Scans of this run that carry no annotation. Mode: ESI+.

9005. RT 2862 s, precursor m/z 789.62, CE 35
419.69   142;
445.03   167;
504.50   924;
505.53   271;
506.43   152;
524.22   999;
525.39   286;
605.56   252;
658.26   348;
731.35   431;
734.24   163;
737.87   441;
746.79   213;
762.39   163

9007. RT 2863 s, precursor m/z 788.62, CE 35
313.15   342;
377.37   117;
453.50   118;
504.47   999;
506.50   486;
522.00   129;
524.35   490;
531.65   192;
605.73   139;
619.46   95;
646.60   100;
691.71   114;
769.96   105;
771.46   102

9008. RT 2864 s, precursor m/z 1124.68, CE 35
863.43   25;
864.46   44;
949.58   25;
994.53   41;
995.54   101;
1037.50   25;
1038.55   74;
1062.63   24;
1065.73   574;
1066.61   999;
1067.54   60;
1096.52   38;
1105.51   101;
1106.54   295

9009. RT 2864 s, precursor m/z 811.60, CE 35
665.93   87;
666.55   154;
680.21   490;
680.99   140;
722.93   178;
723.90   25;
727.62   33;
728.50   29;
736.89   999;
737.86   41;
788.30   127;
789.02   35;
793.28   44;
793.93   44

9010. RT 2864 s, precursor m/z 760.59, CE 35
277.29   35;
422.16   31;
457.16   40;
478.51   181;
496.28   82;
504.43   131;
577.63   38;
597.47   32;
618.42   79;
619.51   999;
717.41   209;
724.28   34;
732.17   47;
742.92   43

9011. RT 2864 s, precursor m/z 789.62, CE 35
314.21   96;
417.36   130;
445.02   100;
504.45   621;
505.69   402;
524.34   999;
525.53   123;
605.64   395;
620.31   149;
658.97   241;
665.25   111;
697.15   115;
737.74   204;
771.39   103

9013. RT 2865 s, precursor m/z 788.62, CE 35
266.74   84;
276.99   93;
341.37   146;
395.47   84;
489.50   108;
504.19   999;
506.62   167;
524.11   516;
532.50   113;
603.66   140;
605.43   258;
691.21   177;
728.42   132;
771.22   236

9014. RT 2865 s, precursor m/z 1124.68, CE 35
863.41   32;
864.50   32;
949.62   21;
994.49   71;
995.60   74;
1037.59   48;
1038.59   51;
1065.57   663;
1066.55   999;
1067.52   55;
1095.53   21;
1096.55   31;
1105.53   156;
1106.58   247

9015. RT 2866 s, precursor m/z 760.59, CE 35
424.30   55;
478.38   223;
496.36   238;
504.49   397;
522.27   77;
547.31   51;
575.49   43;
577.42   72;
592.68   34;
600.67   28;
605.44   52;
618.87   168;
619.52   999;
716.94   230

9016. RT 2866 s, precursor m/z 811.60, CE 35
666.26   161;
667.03   38;
679.93   208;
680.54   495;
681.37   45;
722.80   138;
723.72   34;
727.91   52;
728.64   31;
736.88   999;
737.87   61;
788.34   130;
789.11   54;
793.92   57

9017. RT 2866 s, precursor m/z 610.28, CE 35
174.15   31;
195.16   169;
236.19   80;
365.23   137;
366.24   46;
368.23   105;
397.20   867;
398.26   225;
436.05   126;
437.14   27;
448.12   999;
449.24   230;
577.20   207;
578.29   81

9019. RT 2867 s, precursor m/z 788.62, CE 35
374.19   127;
504.26   742;
506.45   999;
524.43   372;
533.40   410;
577.64   159;
597.98   128;
605.39   396;
611.27   123;
626.73   351;
646.57   151;
701.46   199;
744.32   239;
771.30   594

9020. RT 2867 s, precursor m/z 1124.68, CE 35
863.41   40;
864.46   33;
898.56   22;
994.60   79;
995.57   80;
1037.59   40;
1038.58   67;
1065.55   831;
1066.57   999;
1067.56   62;
1095.57   26;
1096.69   34;
1105.55   170;
1106.58   266

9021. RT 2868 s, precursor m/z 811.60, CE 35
308.09   28;
666.19   213;
666.86   67;
671.86   43;
679.66   147;
680.31   550;
681.01   215;
722.77   136;
723.45   104;
727.95   76;
736.79   999;
737.49   356;
788.61   225;
793.55   113

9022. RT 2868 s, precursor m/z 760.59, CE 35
261.04   43;
318.10   21;
350.20   31;
461.38   41;
478.39   250;
484.38   41;
496.32   633;
504.28   232;
575.48   142;
619.28   999;
648.58   54;
717.52   120;
742.44   46;
743.44   108

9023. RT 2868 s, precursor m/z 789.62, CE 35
275.42   69;
307.30   59;
504.30   999;
506.03   108;
506.64   196;
522.21   195;
524.39   952;
525.40   86;
563.36   80;
597.54   119;
606.68   64;
626.22   56;
724.12   60;
737.96   159

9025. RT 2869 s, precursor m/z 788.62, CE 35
313.10   176;
391.39   224;
479.22   127;
504.49   830;
506.28   999;
507.93   178;
524.44   539;
532.49   171;
603.60   121;
605.46   160;
646.42   203;
647.49   288;
770.55   219;
771.23   342

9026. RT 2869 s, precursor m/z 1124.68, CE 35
863.43   26;
864.49   37;
949.58   22;
994.60   58;
995.53   69;
1037.51   27;
1038.54   69;
1062.68   24;
1065.71   637;
1066.61   999;
1067.64   60;
1096.62   29;
1105.74   129;
1106.62   250

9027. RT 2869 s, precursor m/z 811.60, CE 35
308.24   32;
533.12   27;
611.92   26;
666.18   208;
666.87   67;
680.14   686;
680.87   176;
723.05   229;
727.82   59;
736.68   999;
737.44   380;
788.50   258;
789.44   21;
793.57   156

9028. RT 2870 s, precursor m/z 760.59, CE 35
437.04   64;
469.03   70;
478.23   260;
496.42   146;
504.40   184;
524.38   44;
554.07   134;
577.70   62;
619.46   999;
631.56   54;
689.93   73;
716.91   87;
737.13   65;
741.13   62

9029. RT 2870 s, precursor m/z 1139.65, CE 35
879.49   15;
914.43   20;
964.44   10;
1010.52   51;
1053.53   46;
1081.45   999;
1082.50   85;
1111.54   25;
1121.54   369;
1122.57   31

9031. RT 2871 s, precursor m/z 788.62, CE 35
357.26   100;
472.15   338;
504.30   999;
505.58   191;
506.50   527;
524.38   235;
525.24   164;
603.33   112;
605.49   146;
626.36   370;
679.78   135;
704.43   200;
736.74   437;
771.35   114

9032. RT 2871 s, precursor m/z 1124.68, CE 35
863.54   38;
864.49   38;
948.56   30;
994.45   96;
995.56   77;
1037.54   58;
1038.56   74;
1065.55   980;
1066.52   999;
1067.54   38;
1095.52   32;
1096.56   33;
1105.60   231;
1106.59   267

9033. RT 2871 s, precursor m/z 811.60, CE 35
657.61   37;
665.76   79;
666.51   302;
680.19   686;
680.96   271;
722.94   239;
727.78   65;
728.50   36;
736.78   999;
737.50   321;
788.26   120;
789.08   88;
793.58   133;
794.50   45

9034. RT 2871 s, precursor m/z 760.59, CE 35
350.42   45;
426.39   78;
445.08   79;
476.19   133;
478.28   370;
496.37   262;
504.33   74;
547.38   48;
567.22   49;
569.58   75;
577.47   129;
619.39   999;
645.31   46;
743.75   51

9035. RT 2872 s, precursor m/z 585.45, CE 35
295.28   76;
309.37   78;
395.33   87;
461.36   99;
473.33   65;
475.52   248;
487.39   108;
493.38   707;
501.39   109;
511.38   282;
515.29   88;
529.46   77;
549.46   65;
567.40   999

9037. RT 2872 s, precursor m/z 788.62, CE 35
247.49   125;
417.04   249;
502.43   128;
504.44   999;
506.60   419;
524.49   601;
525.36   105;
600.09   174;
602.32   213;
623.30   105;
645.00   152;
715.55   114;
734.51   156;
769.46   127

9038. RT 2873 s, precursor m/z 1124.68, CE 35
863.43   31;
864.47   28;
899.51   23;
949.57   22;
994.46   50;
995.48   82;
1037.56   25;
1038.57   58;
1065.57   475;
1066.57   999;
1067.65   59;
1096.61   34;
1105.57   102;
1106.60   269

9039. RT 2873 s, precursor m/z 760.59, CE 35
308.89   77;
339.07   111;
455.22   139;
478.40   192;
496.41   531;
504.25   634;
510.37   158;
522.04   142;
553.89   106;
577.50   283;
605.39   77;
618.77   744;
619.62   999;
717.48   62

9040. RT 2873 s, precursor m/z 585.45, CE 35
213.26   68;
335.13   71;
337.38   71;
395.41   71;
461.33   73;
473.43   89;
475.28   290;
487.24   67;
493.32   503;
501.46   88;
511.39   247;
529.32   110;
549.39   72;
567.46   999

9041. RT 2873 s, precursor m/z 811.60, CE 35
658.74   27;
666.20   212;
667.07   58;
671.98   35;
680.28   575;
681.00   197;
722.85   135;
723.54   47;
728.06   80;
736.91   999;
738.01   74;
788.59   142;
793.23   67;
793.98   56

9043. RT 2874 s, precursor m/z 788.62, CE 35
447.29   53;
455.48   49;
504.42   999;
506.33   817;
509.48   53;
524.37   534;
525.57   49;
572.93   48;
602.97   53;
605.63   107;
733.57   97;
736.74   99;
744.29   127;
770.23   194

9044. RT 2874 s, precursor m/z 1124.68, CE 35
863.41   40;
864.45   40;
994.48   84;
995.53   78;
1037.58   57;
1038.60   60;
1062.60   23;
1065.57   946;
1066.57   999;
1067.51   58;
1095.55   31;
1096.62   33;
1105.61   194;
1106.59   275

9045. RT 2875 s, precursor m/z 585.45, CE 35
309.27   76;
337.38   73;
351.32   67;
395.20   70;
447.30   67;
461.37   81;
475.44   239;
487.29   75;
493.41   602;
511.45   202;
515.43   72;
529.37   103;
549.37   101;
567.44   999

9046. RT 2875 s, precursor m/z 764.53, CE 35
307.32   48;
316.91   37;
333.40   31;
335.31   86;
381.48   29;
409.02   34;
469.16   40;
489.57   41;
493.41   45;
549.46   43;
567.41   158;
585.40   999;
636.72   26;
729.14   77

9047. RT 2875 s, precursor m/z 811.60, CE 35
657.60   37;
666.16   215;
666.93   89;
671.63   34;
680.18   614;
680.97   242;
722.77   241;
723.50   50;
727.99   95;
736.71   999;
737.43   441;
788.44   220;
793.22   43;
793.90   82

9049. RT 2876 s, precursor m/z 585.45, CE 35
213.28   73;
337.26   59;
381.29   60;
461.42   88;
473.24   76;
475.24   243;
487.35   94;
489.42   77;
493.40   620;
501.50   100;
511.46   232;
529.33   69;
549.33   69;
567.44   999

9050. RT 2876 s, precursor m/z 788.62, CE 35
447.40   86;
491.87   95;
504.33   999;
506.46   458;
522.40   267;
549.34   179;
603.65   125;
605.46   160;
626.43   124;
635.88   263;
647.58   145;
660.99   105;
727.03   204;
770.47   125

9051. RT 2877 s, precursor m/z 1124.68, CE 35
863.62   25;
864.48   35;
949.55   25;
994.50   46;
995.52   76;
1037.47   21;
1038.53   57;
1062.63   19;
1065.55   366;
1066.55   999;
1067.56   72;
1096.62   34;
1105.76   105;
1106.61   256

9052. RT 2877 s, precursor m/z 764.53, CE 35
307.29   35;
309.34   69;
335.36   84;
337.34   51;
475.43   40;
487.21   44;
493.34   102;
501.47   33;
567.40   173;
584.84   104;
585.46   999;
711.26   28;
728.97   78;
729.58   44

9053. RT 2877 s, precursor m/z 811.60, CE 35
666.18   146;
667.04   72;
671.59   31;
680.20   543;
680.93   190;
722.49   65;
723.14   169;
728.03   44;
736.83   999;
737.82   113;
788.23   165;
788.88   48;
793.62   133;
794.61   44

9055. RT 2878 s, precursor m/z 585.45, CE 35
309.37   104;
335.26   68;
337.24   73;
395.44   83;
461.45   101;
473.41   75;
475.35   270;
487.30   84;
493.46   669;
501.52   70;
511.30   223;
515.45   68;
529.53   99;
567.45   999

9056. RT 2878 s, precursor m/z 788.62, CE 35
251.45   139;
335.26   145;
348.08   129;
504.42   802;
505.83   317;
506.53   999;
524.46   941;
538.33   138;
603.47   248;
626.71   496;
647.24   169;
655.14   186;
675.22   129;
770.51   153

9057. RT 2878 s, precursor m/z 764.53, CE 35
231.46   28;
307.32   94;
335.32   117;
337.32   35;
433.35   32;
451.07   28;
461.34   38;
475.36   50;
493.38   71;
501.25   30;
567.50   137;
585.46   999;
686.52   27;
729.41   117

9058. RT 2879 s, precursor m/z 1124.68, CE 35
863.41   28;
864.52   32;
948.70   21;
994.47   73;
995.53   79;
1037.56   36;
1038.56   65;
1065.61   665;
1066.57   999;
1067.53   46;
1095.57   24;
1096.59   34;
1105.60   158;
1106.58   273

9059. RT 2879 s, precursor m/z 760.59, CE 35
428.83   56;
475.98   52;
478.23   194;
496.18   339;
504.46   284;
520.15   46;
522.19   173;
524.51   50;
575.75   89;
618.91   84;
619.59   999;
732.77   105;
740.37   51;
741.82   51

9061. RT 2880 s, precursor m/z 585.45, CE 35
199.14   63;
309.35   75;
335.25   66;
337.33   68;
395.40   108;
447.30   63;
475.35   280;
487.37   89;
493.33   645;
501.41   92;
511.40   271;
515.35   85;
529.36   75;
567.38   999

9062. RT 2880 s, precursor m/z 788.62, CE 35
291.51   224;
313.31   178;
359.11   172;
393.46   508;
464.49   385;
504.13   476;
508.36   162;
524.08   999;
537.35   139;
544.68   339;
605.23   152;
608.46   201;
626.43   857;
640.56   130

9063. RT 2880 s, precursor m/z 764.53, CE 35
307.37   25;
309.19   25;
335.23   81;
337.39   43;
395.33   31;
475.33   60;
493.42   77;
501.42   48;
503.45   32;
511.63   27;
567.48   289;
585.39   999;
729.20   166;
747.14   26

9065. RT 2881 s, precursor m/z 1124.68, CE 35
864.42   29;
899.59   23;
949.52   20;
994.52   45;
995.54   75;
1037.58   28;
1038.59   56;
1062.63   21;
1065.49   441;
1066.50   999;
1067.54   49;
1096.61   33;
1105.56   106;
1106.58   259

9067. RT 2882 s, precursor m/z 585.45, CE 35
309.29   82;
337.33   79;
355.38   70;
395.38   72;
409.39   68;
461.26   81;
475.36   258;
487.38   104;
493.33   637;
501.37   79;
511.40   208;
515.25   77;
529.36   82;
567.43   999

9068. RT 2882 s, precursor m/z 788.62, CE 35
227.41   81;
283.41   101;
307.13   172;
381.76   94;
504.33   999;
506.43   284;
522.19   74;
524.41   153;
525.42   39;
557.41   85;
603.28   59;
605.16   80;
626.44   284;
770.19   132

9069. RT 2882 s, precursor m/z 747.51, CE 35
306.97   37;
479.30   48;
493.31   59;
567.34   56;
583.33   70;
585.49   999;
609.51   100;
651.46   37;
657.20   65;
675.40   37;
693.43   145;
711.49   220;
729.01   382;
729.63   201

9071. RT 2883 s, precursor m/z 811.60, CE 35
666.16   217;
666.96   74;
680.10   688;
680.93   210;
722.40   54;
723.02   188;
727.60   50;
728.46   42;
736.71   999;
737.48   220;
788.22   187;
788.97   54;
792.79   32;
793.56   89

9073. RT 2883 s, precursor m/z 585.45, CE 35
187.19   59;
309.22   64;
335.28   66;
395.38   59;
447.37   90;
461.32   95;
475.40   314;
487.34   81;
493.42   623;
501.45   109;
511.49   257;
529.24   62;
549.36   93;
567.38   999

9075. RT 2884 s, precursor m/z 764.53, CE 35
259.18   24;
309.32   23;
333.17   23;
335.28   68;
487.51   52;
493.46   47;
497.47   23;
501.39   32;
515.45   33;
567.43   209;
585.43   999;
609.37   26;
729.31   97;
747.18   35

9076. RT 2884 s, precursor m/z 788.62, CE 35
257.42   143;
261.40   127;
320.47   165;
363.36   97;
366.13   121;
504.25   815;
506.41   999;
524.52   312;
572.60   111;
577.65   149;
615.26   136;
626.41   467;
647.66   86;
770.17   151

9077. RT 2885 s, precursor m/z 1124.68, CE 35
863.40   26;
864.41   41;
949.55   24;
994.52   53;
995.55   86;
1037.61   31;
1038.60   57;
1062.57   19;
1065.54   563;
1066.56   999;
1067.62   53;
1096.66   30;
1105.51   120;
1106.53   286

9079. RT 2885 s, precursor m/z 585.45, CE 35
309.22   68;
337.27   64;
355.33   64;
395.36   72;
461.25   94;
475.41   277;
487.41   99;
493.35   592;
501.29   115;
511.39   211;
515.37   88;
529.35   90;
549.41   107;
567.37   999

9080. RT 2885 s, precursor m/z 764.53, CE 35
231.24   26;
235.30   22;
307.35   73;
309.23   22;
335.41   111;
363.30   33;
475.42   37;
493.43   50;
511.10   43;
515.46   40;
529.35   22;
567.49   197;
585.39   999;
729.26   81

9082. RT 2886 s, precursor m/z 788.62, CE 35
335.35   176;
482.48   118;
483.10   165;
504.44   999;
506.49   735;
522.10   109;
524.35   382;
529.05   197;
544.76   102;
603.44   212;
605.27   114;
626.48   728;
690.86   179;
764.49   140

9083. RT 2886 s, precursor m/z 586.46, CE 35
213.33   79;
461.27   107;
475.27   317;
476.37   153;
487.33   95;
493.39   645;
494.46   393;
501.29   105;
511.37   222;
512.45   164;
515.36   95;
549.45   101;
567.43   999;
568.40   616

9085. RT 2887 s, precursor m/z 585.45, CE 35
307.25   81;
309.31   70;
335.27   83;
395.32   78;
461.38   88;
475.29   219;
487.20   90;
493.45   559;
501.29   76;
511.41   260;
515.26   76;
529.44   87;
549.38   83;
567.44   999

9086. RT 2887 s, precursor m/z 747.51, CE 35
460.95   39;
555.52   56;
567.47   44;
583.44   59;
585.46   999;
597.34   41;
651.44   209;
669.51   121;
675.30   46;
693.34   195;
711.23   260;
711.83   39;
728.86   181;
729.48   338

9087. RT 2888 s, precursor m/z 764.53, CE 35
307.30   51;
309.39   29;
333.19   27;
335.30   56;
367.21   24;
387.54   28;
475.37   36;
493.33   48;
503.38   35;
511.44   57;
567.41   282;
585.46   999;
729.26   121;
746.50   23

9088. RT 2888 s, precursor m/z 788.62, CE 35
291.08   164;
504.35   708;
505.56   452;
506.44   624;
507.48   254;
524.43   999;
536.09   168;
538.39   138;
626.61   876;
646.74   102;
728.54   142;
737.50   175;
752.22   205;
770.54   698

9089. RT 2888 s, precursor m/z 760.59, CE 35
311.36   153;
355.32   64;
420.55   135;
443.29   144;
446.22   126;
469.61   84;
478.38   107;
496.24   628;
504.32   449;
522.10   109;
577.66   96;
619.53   999;
717.09   78;
743.29   99

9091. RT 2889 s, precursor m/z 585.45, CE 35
309.25   107;
335.21   68;
341.34   77;
395.32   111;
461.24   96;
475.37   309;
487.29   84;
493.35   592;
501.25   77;
511.48   254;
515.28   102;
529.40   108;
549.31   75;
567.36   999

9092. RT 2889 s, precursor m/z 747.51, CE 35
307.34   52;
405.24   156;
567.51   110;
583.49   50;
584.86   64;
585.52   999;
651.47   56;
655.22   46;
669.40   61;
675.51   86;
693.45   238;
711.43   327;
728.53   43;
729.42   296

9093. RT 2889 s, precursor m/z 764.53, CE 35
307.33   59;
317.30   25;
335.20   84;
447.47   26;
461.38   34;
475.30   45;
493.29   55;
501.39   34;
511.33   28;
567.46   226;
585.43   999;
711.27   24;
729.38   88;
746.93   33

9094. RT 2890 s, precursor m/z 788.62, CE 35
239.30   117;
279.12   93;
365.33   241;
502.46   101;
504.39   731;
506.32   386;
524.49   999;
603.14   439;
605.47   227;
608.58   97;
626.45   938;
653.74   130;
714.42   98;
770.42   115

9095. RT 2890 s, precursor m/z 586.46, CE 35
309.29   74;
447.21   74;
475.43   267;
476.46   99;
487.39   115;
493.35   629;
494.35   289;
501.31   94;
511.36   263;
512.52   109;
529.52   81;
549.39   87;
567.38   999;
568.37   476

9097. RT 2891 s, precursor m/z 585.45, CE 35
307.29   83;
335.33   65;
355.32   71;
395.31   73;
461.34   83;
475.38   241;
487.30   75;
489.31   82;
493.40   559;
501.37   95;
511.40   247;
515.37   79;
529.42   72;
567.33   999

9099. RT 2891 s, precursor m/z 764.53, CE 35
215.14   26;
273.56   26;
307.15   69;
309.34   37;
335.37   79;
361.23   48;
417.15   39;
461.38   31;
473.56   32;
487.48   38;
493.42   81;
567.40   151;
585.45   999;
729.22   125

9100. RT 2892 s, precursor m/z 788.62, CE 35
307.33   82;
335.28   220;
504.52   999;
505.37   121;
506.41   629;
507.34   126;
524.47   226;
543.42   156;
548.64   103;
605.49   211;
626.63   967;
647.13   86;
694.40   158;
761.28   330

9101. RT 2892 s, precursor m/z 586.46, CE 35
335.19   92;
337.37   95;
461.35   103;
475.29   261;
476.35   189;
487.27   95;
493.41   674;
494.41   421;
511.35   290;
512.50   210;
515.34   100;
529.49   107;
567.40   999;
568.40   737

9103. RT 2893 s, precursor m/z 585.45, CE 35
307.30   80;
327.31   71;
335.36   83;
395.29   93;
423.35   69;
447.33   74;
461.40   118;
475.36   232;
487.43   90;
493.43   616;
501.30   77;
511.42   229;
529.41   90;
567.36   999

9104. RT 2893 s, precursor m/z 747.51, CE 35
393.52   30;
405.19   49;
433.38   52;
451.17   41;
489.71   38;
567.35   41;
585.41   999;
651.44   108;
669.33   47;
675.40   47;
693.48   142;
711.50   171;
728.60   42;
729.34   423

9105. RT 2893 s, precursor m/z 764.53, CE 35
241.32   43;
309.30   33;
333.30   25;
335.31   120;
393.50   32;
409.19   33;
456.99   25;
475.54   26;
487.30   28;
493.43   96;
515.25   36;
567.36   198;
585.50   999;
729.29   130

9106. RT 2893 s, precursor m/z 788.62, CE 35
284.22   140;
445.39   159;
504.37   556;
506.38   720;
523.87   188;
524.55   999;
526.11   130;
583.68   179;
626.40   859;
689.70   154;
717.17   129;
736.29   189;
752.56   211;
771.16   181

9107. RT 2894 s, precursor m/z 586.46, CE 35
335.37   93;
395.32   77;
474.46   86;
475.41   255;
476.33   135;
487.41   85;
493.37   670;
494.43   390;
501.27   76;
511.36   260;
512.39   141;
529.42   95;
567.40   999;
568.40   686

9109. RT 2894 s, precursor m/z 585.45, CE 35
309.33   89;
335.34   90;
381.36   72;
395.29   83;
461.37   117;
473.35   83;
475.46   281;
487.38   104;
493.36   681;
501.23   96;
511.31   270;
515.41   80;
549.39   94;
567.34   999

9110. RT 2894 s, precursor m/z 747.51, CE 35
307.27   89;
405.33   38;
493.46   47;
583.35   73;
585.52   999;
619.41   36;
627.41   64;
651.29   83;
669.42   93;
675.42   88;
693.29   215;
711.41   302;
728.63   79;
729.38   440

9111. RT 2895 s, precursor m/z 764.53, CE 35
283.30   21;
307.32   44;
309.24   38;
335.40   58;
337.34   22;
351.30   34;
381.42   28;
477.45   23;
493.25   64;
501.56   27;
567.46   166;
585.36   999;
729.17   106;
745.63   27

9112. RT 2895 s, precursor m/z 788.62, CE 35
357.26   133;
445.55   157;
447.36   102;
504.21   997;
504.96   118;
506.41   293;
522.47   127;
524.31   999;
538.38   108;
577.58   88;
605.39   237;
626.50   982;
660.50   116;
672.43   91

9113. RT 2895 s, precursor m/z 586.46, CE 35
241.34   79;
337.30   111;
461.32   76;
474.83   85;
475.50   253;
476.43   141;
493.35   614;
494.36   373;
501.41   121;
511.39   211;
512.45   140;
549.40   100;
567.36   999;
568.36   590

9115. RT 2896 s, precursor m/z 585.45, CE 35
213.28   67;
309.26   59;
337.33   62;
447.38   81;
461.32   94;
475.40   232;
487.34   76;
493.36   547;
501.43   82;
511.41   217;
515.44   62;
529.40   60;
549.37   87;
567.39   999

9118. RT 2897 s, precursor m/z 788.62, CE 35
307.01   235;
335.33   278;
474.36   192;
487.43   127;
497.97   134;
502.54   278;
504.56   371;
506.29   400;
524.21   725;
575.30   291;
626.31   999;
639.17   108;
731.44   134;
770.52   233

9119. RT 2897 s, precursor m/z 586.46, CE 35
213.18   84;
395.42   77;
473.36   86;
475.34   239;
476.32   134;
487.37   130;
493.36   613;
494.36   278;
501.44   77;
511.35   277;
512.48   159;
529.39   88;
567.34   999;
568.45   584

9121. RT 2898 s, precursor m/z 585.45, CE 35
309.32   77;
337.26   61;
381.32   60;
461.19   63;
475.35   260;
487.42   110;
489.36   71;
493.34   611;
501.37   66;
511.32   285;
515.41   65;
529.40   83;
549.48   93;
567.35   999

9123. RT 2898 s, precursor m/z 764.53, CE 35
259.25   23;
307.20   26;
309.17   30;
335.25   65;
337.37   47;
419.53   24;
473.39   31;
475.33   66;
483.38   25;
493.43   58;
567.32   183;
585.45   999;
686.26   30;
729.32   108

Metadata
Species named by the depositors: Spinacia oleracea
MS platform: LTQ-FT (Thermo Fisher Scientific)
Run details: cultivar: Nihon; treatment: normal film; tissue: leaf
Repository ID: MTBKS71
